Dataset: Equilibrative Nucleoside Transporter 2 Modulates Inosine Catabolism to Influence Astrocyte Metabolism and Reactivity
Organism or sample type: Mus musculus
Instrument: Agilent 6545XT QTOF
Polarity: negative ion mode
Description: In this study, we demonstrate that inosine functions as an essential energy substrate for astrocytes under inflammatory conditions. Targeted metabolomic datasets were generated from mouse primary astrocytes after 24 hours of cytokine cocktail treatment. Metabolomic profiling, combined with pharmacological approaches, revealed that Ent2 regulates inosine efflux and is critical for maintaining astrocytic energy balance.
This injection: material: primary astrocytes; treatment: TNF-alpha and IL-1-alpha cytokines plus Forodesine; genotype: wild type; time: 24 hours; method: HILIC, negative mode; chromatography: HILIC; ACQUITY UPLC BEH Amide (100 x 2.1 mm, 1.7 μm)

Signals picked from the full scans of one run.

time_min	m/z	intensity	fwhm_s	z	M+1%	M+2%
1.21	198.9	1.2e3	5	-	-	-
1.21	200.9	6.3e2	5	-	-	-
1.21	102.0	5.9e2	7	-	-	-
1.22	222.9	8.4e3	6	-	-	-
1.22	51.0	3.7e2	3	-	-	-
1.23	85.0	4.3e4	5	-	-	-
1.23	67.0	7.1e3	5	-	-	-
1.23	236.9	2.9e3	5	-	-	-
1.23	69.0	2.6e3	5	-	-	-
1.24	98.9	2.8e6	6	1	0	30
1.24	83.0	1.8e5	5	-	-	-
1.24	249.0	2.2e3	43	-	-	-
1.24	238.9	2.1e3	5	-	-	-
1.24	103.0	2.7e3	5	-	-	-
1.25	114.0	5.6e3	4	-	-	-
1.25	201.0	9.9e2	5	-	-	-
1.25	69.0	3.7e2	7	-	-	-
1.26	77.0	3.0e3	5	-	-	-
1.26	255.2	1.8e3	4	-	-	-
1.26	59.0	1.4e3	5	-	-	-
1.26	239.0	7.9e2	3	-	-	-
1.26	283.3	6.9e2	3	-	-	-
1.26	240.9	4.6e2	4	-	-	-
1.27	62.0	4.4e3	3	-	-	-
1.27	141.0	9.2e2	5	-	-	-
1.27	95.0	7.0e2	6	-	-	-
1.27	183.9	7.0e2	3	-	-	-
1.28	229.0	2.3e3	2	-	-	-
1.28	344.0	2.1e3	2	-	-	-
1.28	199.2	1.4e3	2	-	-	-
1.29	146.0	8.7e2	4	-	-	-
1.29	500.3	3.7e3	2	1	19	-
1.29	75.0	3.6e3	2	-	-	-
1.29	134.0	1.2e3	2	-	-	-
1.29	316.9	1.1e3	2	-	-	-
1.30	318.9	5.9e2	2	-	-	-
1.37	242.2	4.8e2	2	-	-	-
1.45	80.9	9.5e2	6	-	-	-
1.46	78.9	1.0e3	6	-	-	-
1.47	229.0	5.2e2	5	-	-	-
